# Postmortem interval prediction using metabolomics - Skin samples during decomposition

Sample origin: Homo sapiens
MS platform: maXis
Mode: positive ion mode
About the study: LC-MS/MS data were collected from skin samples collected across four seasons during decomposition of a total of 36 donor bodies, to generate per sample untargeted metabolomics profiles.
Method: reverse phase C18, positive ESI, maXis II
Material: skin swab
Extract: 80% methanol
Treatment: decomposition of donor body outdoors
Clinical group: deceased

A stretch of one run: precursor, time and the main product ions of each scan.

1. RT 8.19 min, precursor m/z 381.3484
91.0576|0.09; 100.0759|0.08; 109.0979|0.16; 114.0434|0.09; 119.0826|0.08; 124.1168|0.08; 133.0975|0.10; 134.1121|0.08; 145.0894|0.11; 146.1042|0.08; 159.1122|0.07; 161.1195|0.14; 163.1347|0.06; 165.1574|0.09; 173.1284|0.16; 181.1595|0.09; 184.0771|0.09; 208.2122|0.07; 212.1304|0.08; 213.1641|0.10; 227.1761|0.27; 256.2140|0.08; 261.3085|0.07; 263.2328|0.09; 271.2461|0.15; 278.2863|0.07; 287.2654|0.10; 381.3506|1.00

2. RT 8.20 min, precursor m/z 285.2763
87.0366|1.00; 103.0434|0.44; 109.1097|0.64; 130.0977|0.40; 149.1352|0.57; 167.1439|0.40; 177.8577|0.16; 182.1627|0.57; 215.2002|0.93; 228.2054|0.47; 266.2559|0.57; 267.3228|0.17

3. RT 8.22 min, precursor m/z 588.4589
136.1357|0.07; 162.0929|0.07; 179.1430|0.11; 183.1489|0.07; 187.1520|0.07; 206.0891|0.07; 259.1969|0.07; 260.1824|0.07; 261.1938|0.07; 275.1998|0.06; 277.2080|0.19; 278.1675|0.07; 278.2220|0.14; 279.2345|0.15; 289.1676|0.08; 291.1938|0.08; 293.2197|0.08; 295.2210|0.24; 296.2290|0.07; 306.1552|0.18; 306.2062|1.00; 307.2018|0.36; 309.1840|0.06; 309.2091|0.06; 311.2205|0.09; 585.3716|0.07; 586.4338|0.11; 588.4641|0.32

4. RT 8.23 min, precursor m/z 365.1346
85.1034|0.07; 133.0928|0.05; 141.1687|0.13; 149.1440|0.06; 151.1036|0.02; 153.1254|0.07; 164.0582|0.02; 173.1427|0.06; 183.1114|0.07; 199.1454|0.04; 203.1542|0.07; 233.2245|0.04; 241.1627|0.05; 255.2354|0.06; 257.0178|0.06; 279.1993|0.05; 281.0880|0.03; 293.2664|0.05; 331.3074|0.05; 335.1940|0.03; 345.2589|0.07; 347.1706|0.06; 348.2177|0.05; 349.2142|0.05; 363.1340|0.06; 363.2859|0.29; 365.1309|1.00

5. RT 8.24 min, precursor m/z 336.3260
134.0731|0.03; 168.1342|0.02; 170.1510|0.02; 177.1245|0.02; 182.1628|0.01; 183.1589|0.01; 196.1612|0.02; 208.1460|0.02; 220.1357|0.02; 222.1832|0.03; 226.2114|0.03; 239.2179|0.04; 252.2260|0.02; 282.2071|0.02; 294.2727|0.02; 305.0717|0.02; 318.8131|0.04; 319.2340|0.02; 333.7731|0.01; 336.3257|1.00

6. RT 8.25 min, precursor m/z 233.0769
233.0011|0.10; 233.0408|0.12; 233.0762|1.00; 233.1156|0.10

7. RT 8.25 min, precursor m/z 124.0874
123.9142|0.04; 124.0577|0.19; 124.0873|1.00; 124.2441|0.07

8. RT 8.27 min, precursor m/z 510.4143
168.1390|0.22; 170.0598|0.13; 170.1183|0.53; 170.1457|0.13; 171.1183|0.19; 173.1056|0.14; 187.1596|0.13; 195.1494|0.24; 196.1721|0.22; 202.1464|0.16; 213.1544|0.37; 228.1579|0.54; 229.1477|0.15; 229.1713|0.12; 230.1528|0.13; 246.1568|0.17; 295.2237|0.17; 297.2819|0.12; 323.2507|0.12; 323.2939|1.00; 337.2759|0.14; 364.3134|0.14; 491.3688|0.34; 492.4245|0.12; 507.3603|0.57; 508.3478|0.25; 508.3734|0.22; 510.4140|0.64

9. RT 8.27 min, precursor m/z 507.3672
76.0421|0.09; 97.0602|0.11; 147.1170|0.09; 170.1170|0.38; 177.1069|0.09; 187.1004|0.13; 188.1306|0.11; 196.1626|0.09; 211.1203|0.10; 224.1808|0.13; 226.1633|0.10; 228.1203|0.14; 228.1591|0.25; 249.2103|0.08; 254.2135|0.10; 290.1770|0.10; 295.2638|0.21; 298.2837|0.09; 319.2148|0.11; 323.3006|0.22; 335.2529|0.11; 338.2775|0.09; 356.3143|0.10; 377.2993|0.09; 487.3944|0.08; 505.3562|0.20; 505.4146|0.17; 507.3623|1.00

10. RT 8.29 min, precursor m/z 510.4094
87.0193|0.36; 155.1006|0.35; 163.1094|0.34; 168.1422|0.61; 170.1146|0.57; 189.1063|0.39; 195.1358|0.40; 202.1161|0.58; 213.1378|0.56; 228.1279|0.56; 228.1657|0.38; 229.1336|0.40; 268.1545|0.37; 295.2171|0.42; 295.2650|0.52; 297.2581|0.39; 314.2712|0.34; 323.2842|0.51; 337.2772|0.38; 339.2801|0.58; 340.3590|0.41; 493.3397|0.46; 493.3925|0.80; 507.3414|0.67; 507.3564|0.84; 507.4069|0.38; 508.3834|0.69; 510.4135|1.00

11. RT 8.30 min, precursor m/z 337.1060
105.0595|0.51; 121.1002|1.00; 155.9801|0.14; 163.1393|0.51; 184.1648|0.65; 237.1483|0.73; 263.2381|0.42; 317.3244|0.97; 335.1830|0.38

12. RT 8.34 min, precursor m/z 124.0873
106.0725|0.11; 124.0894|1.00

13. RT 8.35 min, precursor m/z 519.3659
91.0581|0.09; 109.0959|0.08; 123.0992|0.10; 127.1133|0.08; 200.1654|0.09; 215.1314|0.10; 237.1023|0.09; 238.1517|0.08; 240.0966|0.08; 240.1866|0.10; 240.1980|0.10; 241.1998|0.09; 247.1336|0.07; 262.1461|0.08; 277.2107|0.08; 278.1053|0.08; 278.2590|0.10; 281.2472|0.09; 291.1786|0.08; 291.2139|0.09; 293.1995|0.08; 297.2688|0.09; 343.3042|0.08; 349.2280|0.12; 429.2951|0.08; 503.3641|0.08; 517.3635|0.51; 519.3628|1.00

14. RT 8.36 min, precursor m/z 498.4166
135.1092|0.22; 151.0330|0.17; 181.1202|0.17; 184.0955|0.17; 184.1267|0.53; 186.0822|0.20; 191.0990|0.16; 193.1203|0.16; 217.1139|0.17; 224.2004|0.56; 242.1749|1.00; 244.1756|0.19; 260.2248|0.25; 270.2484|0.18; 297.2814|0.33; 298.2837|0.47; 323.2887|0.27; 324.2989|0.16; 479.3046|0.18; 479.3405|0.15; 479.3864|0.22; 480.3470|0.23; 480.4008|0.19; 495.4275|0.16; 496.3260|0.22; 496.4120|0.20; 496.4498|0.20; 498.4188|0.45

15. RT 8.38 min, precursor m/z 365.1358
111.1119|0.06; 113.0728|0.05; 125.0921|0.04; 143.1062|0.04; 159.0841|0.05; 160.9897|0.04; 171.1148|0.05; 213.1882|0.04; 240.1920|0.03; 243.1018|0.04; 249.1428|0.03; 249.2671|0.03; 263.2349|0.04; 265.1539|0.03; 275.2007|0.06; 277.2199|0.03; 279.2076|0.02; 305.2699|0.01; 305.3142|0.01; 348.1678|0.02; 363.1966|0.06; 363.2469|0.04; 365.1371|1.00

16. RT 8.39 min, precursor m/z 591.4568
183.1381|0.17; 189.1113|0.24; 209.1645|0.09; 226.1752|0.07; 251.2223|0.10; 263.2143|0.11; 277.2131|0.18; 278.2166|0.08; 279.2306|0.34; 280.2330|0.10; 288.1896|0.14; 291.1917|0.11; 293.2169|0.17; 295.2232|0.52; 296.2070|0.13; 296.2292|0.11; 297.2407|0.19; 306.2008|1.00; 307.2105|0.28; 310.2683|0.10; 335.2144|0.20; 336.2227|0.23; 588.4162|0.13; 588.4507|0.26; 588.4761|0.30; 589.3336|0.07; 589.4493|0.71; 591.4600|0.92

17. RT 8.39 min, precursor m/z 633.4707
165.1311|0.21; 222.1167|0.30; 223.0751|0.21; 227.1249|0.21; 235.1249|0.28; 238.1063|0.21; 259.1912|0.35; 263.1306|0.33; 277.2238|0.53; 279.2348|0.29; 291.1938|0.52; 319.2216|1.00; 333.1983|0.34; 335.2611|0.37; 337.2700|0.37; 338.2361|0.23; 351.2394|0.27; 353.2031|0.21; 503.3409|0.36; 613.4762|0.61; 614.4870|0.71; 615.4589|0.47; 615.4844|0.39; 616.3959|0.22; 631.3441|0.24; 631.4032|0.29; 631.4582|0.88; 631.4978|0.64

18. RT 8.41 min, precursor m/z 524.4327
107.0847|0.04; 135.0859|0.03; 156.1421|0.04; 184.0829|0.04; 184.1333|1.00; 185.1045|0.03; 185.1348|0.11; 210.1880|0.05; 242.1713|0.43; 243.1778|0.07; 244.1920|0.04; 260.1867|0.18; 261.1768|0.03; 297.2778|0.07; 323.2978|0.27; 324.3075|0.03; 505.3583|0.05; 506.4008|0.04; 507.4207|0.03; 521.3448|0.03; 521.3889|0.04; 522.3783|0.05; 522.4148|0.03; 522.4730|0.03; 524.4293|0.40

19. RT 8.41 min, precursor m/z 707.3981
115.0755|0.12; 117.0944|0.08; 163.1359|0.07; 175.1344|0.22; 193.1374|0.07; 207.0739|0.07; 221.1191|0.09; 233.1802|0.08; 291.2118|0.11; 293.2017|0.08; 299.1896|0.07; 367.2547|0.06; 412.3030|0.07; 425.2432|0.06; 441.3172|0.07; 449.2429|0.07; 483.3487|0.07; 565.4007|0.08; 578.3782|0.08; 579.2625|0.06; 651.3534|0.09; 652.3472|0.09; 653.3474|0.10; 704.4953|0.12; 704.5601|0.14; 705.4953|0.25; 705.6147|0.08; 707.3936|1.00

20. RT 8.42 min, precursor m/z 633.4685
151.1136|0.13; 199.1297|0.10; 235.2052|0.11; 253.1639|0.08; 263.1227|0.08; 277.1348|0.11; 277.2074|0.19; 319.2232|0.21; 321.2818|0.07; 323.2789|0.09; 335.2149|0.11; 337.2786|0.14; 351.2148|0.08; 352.2870|0.09; 353.2503|0.10; 369.2846|0.08; 503.2989|0.08; 503.3433|0.09; 545.3959|0.14; 613.4478|0.13; 613.4866|0.23; 614.4722|0.08; 614.5051|0.08; 615.4832|0.10; 617.4924|0.08; 631.4499|0.19; 631.4924|0.29; 633.4699|1.00

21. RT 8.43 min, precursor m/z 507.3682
109.1025|0.09; 151.1518|0.05; 168.1429|0.08; 226.7583|0.06; 227.1284|0.11; 227.2026|0.06; 229.1442|0.08; 253.1815|0.06; 254.1765|0.06; 254.2333|0.05; 265.2095|0.06; 287.1821|0.05; 297.2209|0.06; 308.2172|0.07; 323.2953|0.09; 352.2554|0.05; 408.2981|0.06; 410.2976|0.07; 488.3271|0.06; 489.3587|0.06; 490.3901|0.06; 491.3703|0.10; 504.4037|0.06; 504.4512|0.05; 505.3318|0.07; 505.3769|0.08; 505.4132|0.08; 507.3649|1.00

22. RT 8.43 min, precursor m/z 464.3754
93.0687|0.22; 110.0340|0.18; 126.0561|0.15; 154.0987|0.13; 166.1146|0.25; 168.1354|0.26; 169.0905|0.25; 173.1124|0.16; 182.0854|0.13; 182.1125|1.00; 183.1204|0.25; 200.1258|0.27; 201.1324|0.13; 231.1232|0.16; 241.1906|0.22; 251.0682|0.13; 293.2138|0.20; 293.2545|0.30; 298.3068|0.14; 311.2740|0.23; 361.2546|0.16; 445.3580|0.16; 446.3611|0.53; 447.2837|0.20; 447.3456|0.13; 448.3686|0.18; 462.3543|0.23; 462.4182|0.15

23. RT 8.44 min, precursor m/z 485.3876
91.0582|0.13; 98.1024|0.19; 110.1079|0.10; 155.0960|0.16; 169.1223|0.10; 179.1040|0.13; 182.1546|0.16; 185.1339|0.18; 188.1068|0.11; 204.1145|0.12; 224.2064|0.18; 227.0968|0.12; 228.1246|0.14; 229.1177|0.17; 229.1446|0.62; 230.1580|0.34; 231.1395|0.13; 239.2513|0.12; 240.2478|0.11; 269.2246|0.12; 297.2809|1.00; 299.2667|0.12; 312.2242|0.12; 465.3130|0.10; 467.3359|0.11; 467.3861|0.24; 468.3784|0.18; 483.3358|0.14

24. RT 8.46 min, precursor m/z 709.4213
89.0623|0.09; 107.0542|0.08; 166.1620|0.07; 207.0992|0.09; 213.1079|0.07; 277.2150|0.09; 278.1402|0.07; 291.1469|0.07; 337.2238|0.08; 352.1523|0.08; 361.2278|0.07; 365.3001|0.14; 366.3080|0.07; 413.2340|0.08; 428.2759|0.09; 449.2274|0.08; 577.3537|0.07; 631.4929|0.09; 651.3287|0.11; 690.4952|0.12; 692.5138|0.11; 706.4222|0.07; 706.4664|0.08; 706.4954|0.08; 707.4017|0.92; 707.4918|0.17; 707.5271|0.14; 709.4108|1.00

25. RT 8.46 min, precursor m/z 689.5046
97.1000|0.03; 117.0930|0.06; 161.1335|0.04; 207.0835|0.03; 211.1321|0.03; 223.0116|0.03; 223.1308|0.03; 233.1802|0.04; 295.2198|0.05; 297.0284|0.14; 319.2271|0.04; 341.2788|0.03; 353.0995|0.04; 377.2613|0.04; 409.1358|0.03; 427.1512|0.03; 431.2337|0.03; 449.2941|0.04; 482.2033|0.03; 483.1284|0.03; 543.3716|0.03; 545.3986|0.03; 559.3593|0.03; 561.3699|0.06; 613.3640|0.03; 671.4635|0.03; 687.4735|0.18; 689.5071|1.00

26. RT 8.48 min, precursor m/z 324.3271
101.0653|0.08; 109.1033|0.05; 111.0645|0.03; 125.0938|0.20; 156.1148|0.15; 170.1507|0.10; 197.1971|0.15; 258.1111|0.24; 266.2753|0.11; 269.1349|0.06; 270.1184|0.10; 284.2852|0.14; 305.1454|0.14; 305.2422|0.11; 306.2546|0.07; 307.1685|0.09; 308.2162|0.07; 322.2626|0.11; 324.3267|1.00

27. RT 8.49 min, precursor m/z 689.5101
162.0832|0.11; 175.0645|0.11; 175.1365|0.10; 197.0728|0.11; 231.1235|0.10; 237.1443|0.10; 238.1477|0.11; 262.1927|0.11; 291.2237|0.12; 297.0296|0.16; 313.2809|0.11; 315.0412|0.12; 319.2274|0.14; 322.2778|0.10; 327.1852|0.12; 337.2631|0.20; 394.2797|0.11; 395.2534|0.10; 478.3463|0.14; 544.3553|0.14; 561.3676|0.15; 561.4105|0.12; 562.3693|0.13; 574.3813|0.23; 686.4635|0.14; 687.4111|0.16; 687.4780|0.33; 689.5024|1.00

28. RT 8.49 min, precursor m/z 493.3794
97.1044|0.34; 109.1063|0.24; 111.1214|0.16; 137.1289|0.22; 173.1349|0.20; 175.1432|0.16; 179.1050|0.35; 187.1462|0.15; 192.1511|0.20; 196.1071|0.17; 196.1685|0.23; 212.1327|0.17; 213.1520|0.63; 215.1196|0.19; 224.2018|0.22; 231.1762|0.15; 243.2113|0.15; 245.2252|0.16; 247.1687|0.16; 265.2484|0.26; 280.2812|0.16; 291.2186|0.19; 323.2877|0.17; 414.2612|0.18; 417.2862|0.20; 478.4282|0.15; 491.2425|0.17; 491.3704|1.00

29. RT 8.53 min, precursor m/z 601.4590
88.1125|0.13; 95.0879|0.10; 105.0305|0.08; 171.1122|0.12; 172.1317|0.10; 189.1203|0.09; 207.1065|0.10; 225.2039|0.13; 263.2490|0.08; 265.0584|0.10; 265.2321|0.11; 276.2165|0.09; 279.2282|0.09; 293.1945|0.10; 297.2388|0.14; 302.2202|0.10; 306.1872|0.21; 309.2412|0.09; 320.2180|0.10; 320.2636|0.08; 323.2470|0.09; 347.1498|0.08; 491.3585|0.08; 584.3961|0.12; 585.4368|0.10; 599.4146|0.14; 599.5267|0.12; 601.4547|1.00

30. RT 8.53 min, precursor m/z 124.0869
123.0960|0.18; 124.0578|0.16; 124.0879|1.00; 124.2140|0.05

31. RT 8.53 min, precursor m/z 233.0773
232.1114|0.14; 233.0279|0.22; 233.0650|1.00

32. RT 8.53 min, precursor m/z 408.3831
91.0584|0.21; 113.0915|0.27; 127.1386|0.26; 133.1037|0.15; 144.1299|0.51; 144.1402|0.48; 145.0239|0.04; 145.1443|0.05; 149.1292|0.15; 153.0716|0.20; 169.1546|0.16; 186.1233|0.14; 245.2182|0.14; 247.1600|0.14; 257.2050|0.16; 280.8803|0.11; 306.2569|0.12; 318.1712|0.15; 324.2820|0.15; 360.2264|0.11; 360.3224|0.12; 361.2384|0.14; 371.2755|0.09; 385.1248|0.16; 389.2137|0.10; 391.3600|0.16; 408.3826|1.00

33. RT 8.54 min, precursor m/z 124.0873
76.6197|0.07; 124.0872|1.00

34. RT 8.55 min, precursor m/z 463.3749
93.0682|0.27; 109.0656|0.22; 139.0715|0.28; 167.0771|0.35; 168.1036|0.25; 177.0900|0.36; 179.1457|0.23; 182.1153|0.30; 187.1338|0.26; 196.0976|0.27; 205.1629|0.26; 216.1559|0.29; 251.1363|0.23; 265.1116|0.22; 301.2947|0.34; 319.2950|0.27; 347.3321|0.24; 401.3371|0.28; 402.3152|0.26; 403.3481|0.24; 417.3672|0.22; 433.3446|0.31; 445.2932|0.52; 445.3450|0.72; 445.3703|0.67; 447.4029|0.44; 461.3040|0.27; 461.3653|1.00

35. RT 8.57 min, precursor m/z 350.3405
86.0973|0.12; 95.0826|0.06; 98.0616|0.07; 112.0765|0.10; 163.1285|0.07; 167.1483|0.06; 191.1748|0.06; 224.1976|0.09; 241.1423|0.05; 280.2649|0.04; 348.3271|0.03; 350.3421|1.00

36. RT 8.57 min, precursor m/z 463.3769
107.0897|0.17; 125.0608|0.18; 125.0939|0.25; 127.0422|0.14; 139.0720|0.27; 149.1328|0.18; 151.0926|0.25; 165.1366|0.16; 195.1213|0.23; 202.1285|0.14; 213.1395|0.32; 224.0684|0.15; 234.1658|0.17; 281.1785|0.15; 291.2027|0.16; 291.2455|0.23; 292.1360|0.14; 345.2868|0.15; 347.3263|0.16; 403.3672|0.26; 403.8989|0.15; 445.3725|0.19; 447.2264|0.14; 447.3965|0.91; 448.4173|0.35; 449.4002|0.15; 461.3589|0.30; 463.3701|1.00

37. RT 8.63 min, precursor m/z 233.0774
232.1213|0.23; 233.0752|1.00; 233.1704|0.09; 233.2271|0.09

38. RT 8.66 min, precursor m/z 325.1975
93.0748|0.29; 95.0911|0.60; 123.1153|0.28; 125.0982|0.52; 159.0796|0.47; 187.1283|0.49; 217.1330|0.19; 248.1769|0.30; 305.2268|0.47; 308.2593|0.28; 323.1498|0.16; 323.2681|0.50; 323.3015|1.00

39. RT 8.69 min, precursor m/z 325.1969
93.0662|0.08; 150.1116|0.07; 153.0939|0.06; 155.1113|0.05; 199.1202|0.06; 221.1814|0.04; 246.1508|0.04; 263.2112|0.06; 273.2543|0.05; 291.1822|0.03; 305.1699|0.07; 307.2682|0.06; 323.1627|0.03; 323.2346|0.06; 323.2664|0.07; 323.2987|0.16; 325.1970|1.00

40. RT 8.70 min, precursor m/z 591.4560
113.0985|0.11; 136.1266|0.10; 183.1371|0.12; 189.0933|0.10; 189.1096|0.16; 193.1227|0.09; 212.1316|0.14; 275.1935|0.10; 277.2110|0.26; 278.2130|0.09; 279.2338|0.09; 290.2087|0.10; 291.1995|0.10; 295.2330|0.15; 296.2586|0.09; 297.2425|0.14; 297.2661|0.13; 309.2357|0.14; 309.3212|0.09; 310.3075|0.08; 335.1941|0.15; 335.2539|0.14; 337.2696|0.12; 588.4307|0.29; 589.3645|0.14; 589.4073|0.27; 589.4688|0.22; 591.4578|1.00

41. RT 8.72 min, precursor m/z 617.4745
95.0854|0.06; 109.0664|0.06; 133.0679|0.05; 181.1563|0.05; 195.1005|0.11; 198.1334|0.05; 207.0953|0.06; 209.1143|0.08; 222.1917|0.06; 240.1851|0.05; 246.1833|0.05; 250.1551|0.05; 259.2026|0.06; 265.2443|0.06; 267.1367|0.05; 295.2595|0.05; 297.2502|0.05; 318.1945|0.05; 319.2251|0.07; 321.2421|0.17; 323.2545|0.05; 335.2078|0.12; 335.2435|0.07; 336.2010|0.07; 599.4833|0.05; 600.4485|0.05; 615.4614|0.50; 617.4734|1.00

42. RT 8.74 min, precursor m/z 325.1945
95.0844|0.05; 97.0643|0.06; 116.9847|0.02; 167.1090|0.04; 188.1076|0.04; 197.0838|0.06; 205.1427|0.02; 265.2509|0.06; 290.1815|0.06; 307.2500|0.05; 307.2710|0.04; 309.2050|0.05; 323.1783|0.02; 323.1916|0.03; 323.2617|0.06; 323.2852|0.18; 325.1926|1.00

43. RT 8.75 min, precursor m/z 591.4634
95.0796|0.21; 139.1195|0.21; 163.1095|0.19; 195.1044|0.21; 211.1298|0.17; 221.1176|0.25; 245.2093|0.16; 261.2281|0.20; 277.2070|0.39; 279.2275|0.25; 293.1872|0.21; 293.2456|0.25; 294.2108|0.16; 296.2075|0.18; 297.2390|0.28; 297.2819|0.23; 309.2131|0.29; 309.2490|0.36; 321.2374|0.17; 321.2846|0.29; 335.2094|0.36; 336.2170|0.16; 337.2741|0.43; 588.4299|0.31; 589.3995|0.23; 589.4341|0.25; 589.4749|0.46; 591.4589|1.00

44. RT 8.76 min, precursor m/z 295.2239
95.0449|0.47; 97.0645|0.39; 99.0437|0.29; 109.1033|0.29; 115.0353|0.32; 128.1407|0.29; 151.1084|0.38; 153.1306|0.41; 159.0979|0.33; 165.1195|0.29; 167.1415|0.33; 171.1084|0.49; 181.1557|0.29; 183.1279|0.40; 189.1051|0.54; 190.1189|0.29; 241.1910|0.36; 249.2162|0.76; 258.1411|0.29; 259.2124|0.33; 260.2036|0.31; 276.1555|0.38; 277.1357|0.29; 277.1761|0.47; 277.2171|1.00; 278.2115|0.50; 279.2328|0.57; 293.1408|0.29

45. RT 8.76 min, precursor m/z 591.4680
95.0849|0.46; 177.1290|0.34; 193.1192|0.29; 195.0970|0.34; 261.1675|0.38; 263.2249|0.29; 267.2127|0.32; 277.2115|0.28; 279.2363|0.41; 291.1948|0.42; 293.1955|0.37; 293.2431|0.27; 295.2313|0.45; 306.1985|0.73; 309.2354|1.00; 310.3020|0.25; 311.2155|0.30; 321.2756|0.83; 327.2544|0.27; 335.1816|0.40; 335.1910|0.50; 335.2162|0.67; 337.2710|0.61; 355.2751|0.29; 588.4386|0.33; 588.4757|0.30; 589.4527|0.32; 589.4880|0.27

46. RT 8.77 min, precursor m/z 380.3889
97.1034|0.04; 109.1010|0.05; 161.0907|0.04; 165.0762|0.04; 168.1688|0.06; 169.9292|0.04; 170.1197|0.03; 184.1422|0.04; 184.1655|0.09; 185.1308|0.05; 185.1745|0.05; 196.1249|0.03; 198.1797|0.03; 210.1672|0.06; 211.1511|0.03; 212.1840|0.04; 214.1400|0.02; 236.1758|0.06; 252.2247|0.05; 254.2262|0.04; 265.2362|0.04; 269.2724|0.03; 275.2503|0.04; 275.2767|0.05; 279.2315|0.04; 362.2869|0.04; 364.3429|0.05; 380.3884|1.00

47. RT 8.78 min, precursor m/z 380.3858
86.0930|0.09; 109.0962|0.14; 121.1103|0.09; 123.0981|0.05; 147.1106|0.15; 149.1332|0.13; 207.1723|0.09; 228.1043|0.07; 237.1608|0.10; 251.0957|0.09; 265.1879|0.07; 267.2620|0.11; 268.1927|0.07; 279.2361|0.08; 287.2340|0.08; 293.2928|0.11; 310.3050|0.07; 325.2516|0.06; 337.6711|0.15; 378.3003|0.08; 378.3602|0.08; 380.3870|1.00

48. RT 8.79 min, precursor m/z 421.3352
126.1237|0.27; 127.1520|0.12; 139.1130|0.27; 161.1220|0.22; 180.9903|1.00; 186.1109|0.20; 201.2341|0.09; 217.1538|0.16; 221.2311|0.15; 227.2043|0.26; 237.0495|0.62; 245.2272|0.34; 267.1582|0.15; 279.2348|0.25; 293.0482|0.20; 293.1126|0.46; 309.2030|0.15; 335.2266|0.18; 349.1758|0.44; 357.1554|0.15; 367.1547|0.29; 368.1738|0.16; 403.3726|0.38; 404.3465|0.09; 419.2323|0.16; 419.3101|0.34; 419.3481|0.58; 419.7031|0.15

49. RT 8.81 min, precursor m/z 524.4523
95.0648|0.13; 99.0393|0.09; 128.1108|0.22; 141.1262|0.13; 145.1221|0.14; 153.0982|0.17; 154.0982|0.10; 155.1079|0.21; 157.1704|0.11; 184.1327|0.30; 189.0555|0.11; 224.1552|0.11; 224.2021|1.00; 225.1798|0.11; 225.2054|0.13; 228.1704|0.11; 242.1654|0.23; 242.2104|0.51; 243.0951|0.10; 260.1822|0.26; 260.2237|0.74; 261.2126|0.13; 295.2183|0.10; 325.2950|0.13; 505.4389|0.10; 506.4300|0.13; 507.4645|0.12; 524.4554|0.76

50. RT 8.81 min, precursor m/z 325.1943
81.0663|0.44; 99.0732|0.71; 108.9992|0.73; 123.0816|0.57; 137.1276|0.45; 182.2003|0.40; 183.1841|0.46; 195.1208|0.65; 205.1464|1.00; 207.0972|0.56; 224.2206|0.58; 240.2179|0.69; 307.2899|0.44; 323.1977|0.77; 323.2848|0.75

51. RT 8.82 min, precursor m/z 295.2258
99.0813|0.15; 110.1047|0.20; 112.0892|0.20; 121.0965|0.46; 149.0915|0.20; 161.1348|0.26; 162.1315|0.17; 163.1148|0.22; 163.1462|0.14; 179.1405|0.46; 181.1248|0.17; 183.1329|0.14; 189.1111|0.52; 195.1427|0.17; 217.1196|0.13; 241.1849|0.13; 242.1844|0.15; 249.2007|0.15; 259.2026|0.27; 261.2166|0.21; 276.2070|0.14; 277.1844|0.31; 277.2185|0.46; 278.1531|0.13; 278.2046|0.13; 279.2306|0.37; 293.2124|0.39; 295.2231|1.00
